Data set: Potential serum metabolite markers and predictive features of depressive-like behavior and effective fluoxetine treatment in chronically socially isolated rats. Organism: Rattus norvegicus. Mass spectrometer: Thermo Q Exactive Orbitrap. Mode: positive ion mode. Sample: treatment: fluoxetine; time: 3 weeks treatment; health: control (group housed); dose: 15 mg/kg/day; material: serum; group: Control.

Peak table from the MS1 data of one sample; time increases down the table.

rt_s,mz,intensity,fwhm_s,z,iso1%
213,122.069,2.6e5,13,-,-
213,209.063,2.3e5,13,-,-
213,114.066,1.4e5,16,-,-
216,206.073,1.7e6,13,1,12
216,363.209,8.3e5,13,-,-
216,61.043,7.4e5,13,-,-
216,139.050,6.9e5,16,-,-
216,488.062,2.0e5,13,-,-
216,208.097,1.4e5,23,-,-
216,389.224,1.3e5,23,-,-
216,72.081,1.2e5,26,-,-
216,255.044,7.7e4,16,-,-
220,62.043,1.1e6,10,-,-
220,253.048,8.2e5,19,-,-
220,121.028,7.1e5,16,-,-
220,196.060,3.8e5,16,-,-
220,366.335,2.3e5,32,-,-
220,244.027,1.9e5,13,-,-
220,194.117,8.5e4,19,-,-
223,151.061,5.0e5,19,-,-
223,144.065,4.8e5,26,-,-
223,105.066,2.2e5,20,-,-
223,244.190,2.2e5,19,-,-
223,195.122,8.4e4,26,-,-
226,83.058,7.0e5,36,-,-
226,150.055,5.8e5,26,-,-
230,120.080,3.8e5,10,-,-
233,152.050,1.4e6,16,-,-
233,254.093,8.1e5,13,-,-
233,77.037,6.1e5,19,-,-
233,220.103,5.4e5,13,-,-
233,205.078,2.8e5,13,-,-
233,225.106,2.3e5,13,-,-
233,149.071,2.1e5,13,-,-
233,121.088,2.0e5,13,-,-
233,149.028,1.3e5,13,-,-
233,554.325,1.2e5,16,-,-
236,221.128,1.6e6,13,-,-
236,147.091,1.3e6,13,-,-
236,506.202,1.1e6,10,-,-
236,221.131,1.1e6,13,-,-
236,221.086,1.0e6,13,-,-
236,105.069,8.2e5,10,-,-
236,224.103,6.9e5,13,-,-
236,257.112,5.7e5,13,-,-
236,103.053,5.3e5,10,-,-
236,118.065,4.6e5,16,-,-
236,191.063,3.3e5,16,-,-
236,79.053,2.8e5,13,-,-
236,91.053,1.8e5,23,-,-
236,106.064,1.5e5,13,-,-
236,126.055,9.7e4,16,-,-
236,83.051,8.9e4,39,-,-
236,102.038,8.3e4,32,-,-
239,130.159,1.2e6,13,-,-
239,115.050,7.3e5,10,-,-
239,112.050,6.0e5,13,-,-
239,90.055,5.9e5,128,-,-
239,154.061,5.4e5,13,-,-
239,122.096,2.2e5,36,-,-
243,670.245,3.4e5,10,-,-
243,130.065,2.0e5,33,-,-
246,128.062,1.6e6,13,-,-
246,151.031,1.4e6,13,-,-
246,475.190,1.3e6,13,-,-
246,129.069,1.2e6,13,-,-
246,115.054,1.1e6,13,-,-
246,60.023,1.0e6,13,-,-
246,240.079,8.5e5,13,-,-
246,191.043,8.0e5,13,-,-
246,141.010,7.4e5,13,-,-
246,116.061,7.3e5,13,-,-
246,64.016,7.0e5,29,-,-
246,140.026,6.6e5,13,-,-
246,168.080,5.7e5,13,-,-
246,154.077,5.4e5,13,-,-
246,60.045,5.2e5,32,-,-
246,105.042,5.1e5,26,-,-
246,138.994,4.7e5,13,-,-
246,118.065,4.4e5,10,-,-
246,143.085,4.3e5,13,-,-
246,177.046,3.2e5,10,-,-
246,248.083,2.9e5,13,-,-
246,143.007,2.6e5,13,-,-
246,144.093,2.6e5,13,-,-
246,130.077,2.3e5,13,-,-
246,142.023,2.2e5,10,-,-
246,172.088,2.0e5,10,-,-
246,495.652,1.6e5,13,-,-
246,182.036,1.4e5,16,-,-
246,72.081,1.2e5,20,-,-
249,374.362,1.1e6,10,-,-
249,449.245,7.6e5,10,-,-
249,84.057,7.4e5,49,-,-
249,104.107,6.5e5,13,-,-
249,238.126,5.2e5,16,-,-
249,108.068,3.7e5,425,-,-
249,74.060,7.6e4,16,-,-
252,240.114,1.1e6,16,1,17
252,205.133,8.8e5,10,-,-
252,267.116,6.3e5,10,-,-
252,181.053,5.8e5,13,-,-
252,209.072,1.7e5,10,-,-
256,98.060,2.9e5,102,-,-
256,230.175,2.4e5,16,-,-
256,101.071,1.4e5,69,-,-
256,83.068,1.2e5,39,-,-
256,214.016,1.1e5,17,-,-
256,262.147,4.9e4,17,-,-
256,83.076,2.3e4,23,-,-
259,517.329,1.5e6,20,1,32
259,500.303,7.9e5,20,1,31
259,464.282,6.1e5,30,1,29
259,482.292,3.0e5,20,-,-
259,253.089,1.7e5,17,-,-
259,522.285,1.4e5,17,1,35
259,647.337,1.3e5,17,-,-
259,288.288,1.1e5,13,-,-
259,146.060,9.2e4,23,-,-
259,184.060,8.7e4,26,-,-
259,187.122,8.1e4,13,-,-
259,132.080,7.9e4,23,-,-
259,79.573,7.3e4,13,-,-
259,120.081,7.0e4,23,-,-
259,651.344,4.1e4,13,-,-
259,136.075,2.9e4,27,-,-
262,188.200,7.6e5,13,-,-
262,256.262,2.3e5,13,-,-
262,318.280,2.2e5,13,-,-
262,531.309,1.5e5,17,1,39
262,235.089,1.2e5,23,-,-
262,258.278,9.7e4,20,-,-
262,63.274,7.9e4,17,-,-
262,74.059,7.6e4,17,-,-
262,505.192,7.2e4,13,-,-
262,242.011,6.7e4,17,-,-
262,100.039,5.5e4,136,-,-
262,197.074,5.3e4,13,-,-
262,401.261,3.8e4,17,-,-
262,224.011,2.3e4,30,-,-
265,423.230,3.8e5,17,1,25
265,178.133,1.9e5,13,-,-
265,68.567,1.8e5,17,-,-
265,137.046,1.5e5,13,-,-
265,251.077,9.7e4,13,-,-
265,236.022,8.1e4,17,-,-
265,253.048,7.1e4,13,-,-
265,304.284,6.7e4,13,-,-
265,253.118,6.2e4,20,-,-
265,83.081,6.0e4,36,-,-
265,180.047,4.4e4,26,-,-
265,202.071,3.0e4,20,-,-
265,61.048,2.1e4,50,-,-
269,334.294,7.4e5,17,1,24
269,135.063,5.6e5,10,-,-
269,400.115,5.2e5,26,1,22
269,265.129,2.1e5,23,-,-
269,233.113,1.7e5,17,-,-
269,229.118,1.5e5,20,-,-
269,260.258,1.1e5,13,-,-
269,304.128,1.0e5,13,-,-
269,169.069,8.8e4,79,-,-
269,220.081,6.7e4,23,-,-
269,247.128,6.4e4,13,-,-
269,247.038,5.0e4,13,-,-
269,480.276,3.7e4,27,-,-
269,133.063,3.7e4,23,-,-
269,202.143,3.6e4,17,-,-
272,329.109,8.3e5,20,1,14
272,449.246,5.9e5,17,-,-
272,230.247,5.7e5,13,-,-
272,423.194,2.4e5,13,-,-
272,132.044,1.8e5,23,-,-
272,434.383,1.7e5,17,-,-
272,196.169,1.6e5,17,-,-
272,279.115,1.1e5,13,-,-
272,515.313,6.7e4,33,-,-
272,228.232,5.2e4,17,-,-
272,221.128,4.2e4,33,-,-
272,309.155,4.2e4,23,-,-
272,200.091,3.7e4,20,-,-
272,186.076,2.9e4,83,-,-
272,306.100,2.1e4,20,-,-
275,138.127,6.6e5,20,1,12
275,150.127,1.5e5,17,-,-
275,239.120,1.4e5,17,-,-
275,134.054,1.2e5,13,-,-
275,134.054,9.6e4,13,-,-
275,267.133,7.8e4,36,-,-
275,600.373,6.0e4,17,1,38
275,135.057,5.7e4,13,-,-
275,285.143,5.4e4,27,-,-
275,281.095,4.1e4,27,-,-
275,862.621,4.0e4,20,-,-
275,283.121,4.0e4,27,-,-
275,278.032,3.8e4,30,-,-
275,227.138,2.5e4,43,-,-
275,121.101,2.1e4,27,-,-
279,175.086,9.5e5,20,1,10
279,248.069,7.2e5,23,1,8
279,151.086,6.5e5,20,1,7
279,312.129,3.7e5,17,1,13
279,231.043,2.5e5,23,-,-
279,180.088,2.1e5,17,-,-
279,151.123,2.0e5,30,-,-
279,268.103,1.7e5,20,-,-
279,461.078,1.3e5,17,1,22
279,134.065,1.3e5,20,-,-
279,317.185,1.0e5,30,1,23
279,369.383,8.7e4,13,-,-
279,230.211,3.5e4,26,-,-
279,364.095,3.5e4,17,-,-
279,194.092,3.0e4,17,-,-
279,136.021,2.1e4,23,-,-
282,406.352,5.7e5,20,1,24
282,708.141,4.0e5,17,1,33
282,478.105,3.2e5,17,1,20
282,118.065,2.8e5,27,-,-
282,106.065,1.9e5,23,-,-
282,157.076,5.6e4,17,-,-
282,691.113,5.4e4,17,-,-
282,215.996,4.9e4,16,-,-
282,462.266,3.2e4,23,-,-
285,297.101,3.4e5,23,1,12
285,136.039,2.8e5,20,-,-
285,182.154,2.0e5,20,-,-
285,134.066,1.5e5,10,-,-
285,154.050,1.4e5,23,-,-
285,234.006,1.1e5,20,-,-
285,131.045,8.9e4,13,-,-
285,331.212,8.7e4,17,-,-
285,202.216,8.7e4,13,-,-
285,498.287,7.6e4,30,1,22
285,133.052,7.2e4,23,-,-
285,232.226,6.4e4,13,-,-
285,253.024,4.7e4,27,-,-
285,251.032,4.5e4,13,-,-
285,330.165,3.9e4,20,-,-
285,109.071,3.2e4,159,-,-
285,416.372,2.6e4,23,-,-
289,144.982,1.5e6,82,-,-
289,306.263,7.6e5,20,1,17
289,121.039,6.3e5,13,1,5
289,342.336,4.4e5,23,1,26
289,86.060,2.8e5,196,1,7
289,209.072,2.6e5,17,-,-
289,370.367,2.3e5,20,1,24
289,184.096,1.6e5,20,-,-
289,245.091,1.5e5,30,1,17
289,118.122,1.3e5,17,-,-
289,368.351,9.4e4,23,-,-
289,372.346,8.0e4,17,-,-
289,156.042,7.1e4,27,-,-
289,140.047,7.0e4,17,-,-
289,200.200,6.7e4,17,-,-
289,141.010,5.7e4,13,-,-
289,129.138,4.2e4,40,-,-
289,370.330,4.0e4,23,-,-
289,159.124,3.4e4,26,-,-
289,280.084,2.2e4,13,-,-
289,105.953,2.2e4,90,-,-
292,168.065,8.8e5,86,-,-
292,137.046,2.3e5,13,-,-
292,366.336,2.2e5,20,1,26
292,308.116,1.0e5,20,-,-
292,191.081,9.8e4,13,-,-
292,390.335,9.5e4,17,-,-
292,125.107,9.4e4,20,-,-
292,176.164,6.4e4,10,-,-
292,199.144,5.2e4,16,-,-
292,93.045,3.3e4,33,-,-
292,89.042,2.3e4,96,-,-
292,155.118,2.2e4,27,-,-
295,280.153,1.1e5,16,-,-
295,378.320,9.7e4,16,-,-
295,279.097,4.2e4,17,-,-
295,252.195,3.5e4,17,-,-
295,196.096,2.8e4,13,-,-
295,147.091,2.3e4,43,-,-
295,183.091,2.2e4,13,-,-
295,172.133,2.0e4,17,-,-
299,144.138,9.6e5,13,1,7
299,219.174,8.6e5,17,1,16
299,334.294,5.7e5,17,-,-
299,84.058,4.4e5,20,-,-
299,225.123,4.1e5,20,1,13
299,130.050,2.2e5,13,-,-
299,243.133,1.8e5,20,-,-
299,585.269,1.1e5,17,-,-
299,340.251,1.0e5,17,-,-
299,301.138,8.6e4,20,-,-
299,137.059,6.9e4,13,-,-
299,421.057,4.8e4,20,-,-
299,111.007,3.8e4,16,-,-
299,423.274,3.8e4,17,-,-
299,572.341,3.0e4,20,-,-
299,458.201,2.9e4,16,-,-
299,296.004,2.9e4,13,-,-
299,324.074,2.6e4,16,-,-
299,171.121,2.0e4,53,-,-
302,204.138,8.9e5,13,1,17
302,177.039,6.7e5,20,1,6
302,194.066,6.3e5,23,1,8
302,325.084,2.1e5,23,1,15
302,291.048,2.0e5,20,-,-
302,173.096,1.7e5,13,-,-
302,129.018,1.3e5,20,-,-
302,156.138,1.1e5,20,-,-
302,199.021,9.7e4,23,-,-
302,265.110,9.1e4,17,-,-
302,564.064,8.7e4,16,-,-
302,250.038,7.0e4,23,-,-
302,180.102,6.7e4,40,-,-
302,180.138,6.3e4,56,-,-
302,141.018,6.0e4,20,-,-
302,95.013,4.9e4,23,-,-
302,81.042,4.2e4,50,-,-
302,113.023,3.7e4,20,-,-
302,347.066,3.4e4,23,-,-
302,274.022,3.4e4,20,-,-
302,240.195,3.2e4,20,-,-
305,134.096,4.2e5,13,-,-
305,174.185,5.5e4,13,-,-
305,150.091,4.5e4,20,-,-
305,149.107,3.3e4,33,-,-
309,484.204,4.5e5,16,1,28
309,542.247,2.4e5,13,1,28
309,214.180,1.5e5,17,-,-
309,537.134,6.3e4,13,-,-
309,450.378,5.6e4,30,-,-
309,359.232,3.9e4,20,-,-
309,231.097,2.7e4,17,-,-
312,269.074,6.1e4,16,-,-
315,247.128,1.6e6,20,1,11
315,116.070,7.3e5,99,-,-
315,171.076,7.3e5,20,1,6
315,88.039,6.6e5,166,-,-
315,74.096,6.5e5,86,-,-
315,172.060,4.9e5,20,1,8
315,137.107,4.1e5,23,1,10
315,129.066,3.6e5,20,-,-
315,84.044,3.5e5,36,-,-
315,187.107,2.9e5,20,-,-
315,366.336,2.6e5,20,-,-
315,267.097,2.0e5,20,-,-
315,120.044,1.7e5,16,-,-
315,350.289,1.3e5,16,-,-
315,118.122,1.2e5,16,-,-
315,294.169,1.2e5,16,-,-
315,390.336,1.1e5,20,-,-
315,148.112,9.6e4,16,-,-
315,169.097,8.9e4,20,-,-
315,147.076,7.9e4,16,-,-
315,190.107,7.4e4,13,-,-
315,102.037,7.2e4,33,-,-
315,170.081,7.1e4,23,-,-
315,238.111,6.9e4,46,-,-
315,115.050,6.4e4,16,-,-
315,269.149,6.2e4,20,-,-
315,141.102,6.0e4,23,-,-
315,142.086,5.4e4,26,-,-
315,124.076,5.4e4,60,-,-
315,267.171,5.3e4,83,-,-
315,114.128,5.3e4,20,-,-
315,288.252,4.8e4,30,-,-
315,202.143,4.6e4,23,-,-
315,285.084,4.6e4,16,-,-
315,220.100,4.6e4,26,-,-
315,308.169,4.1e4,40,-,-
315,186.149,3.8e4,20,-,-
315,190.084,3.4e4,13,-,-
315,399.147,3.4e4,13,-,-
315,148.049,3.1e4,33,-,-
315,100.021,2.9e4,66,-,-
315,149.042,2.8e4,13,-,-
315,222.097,2.7e4,36,-,-
315,124.058,2.6e4,53,-,-
315,412.162,2.5e4,13,-,-
315,94.065,2.3e4,63,-,-
315,192.138,2.3e4,20,-,-
315,82.065,2.0e4,26,-,-
318,211.069,1.7e6,20,1,8
318,144.982,1.5e6,50,-,-
318,150.055,9.1e5,83,1,9
318,132.102,7.0e5,37,-,-
318,206.084,6.4e5,30,1,11
318,269.110,6.4e5,16,1,11
318,124.112,5.4e5,16,1,8
318,342.336,4.4e5,20,1,22
318,253.118,3.6e5,20,1,13
318,271.128,1.7e5,20,1,12
318,138.091,1.4e5,23,-,-
318,131.016,1.0e5,50,-,-
318,228.195,1.0e5,46,-,-
318,560.430,9.5e4,16,1,36
318,132.011,8.8e4,26,-,-
318,156.065,8.2e4,16,-,-
318,227.043,7.1e4,20,-,-
318,384.346,6.7e4,20,-,-
318,122.060,5.9e4,46,-,-
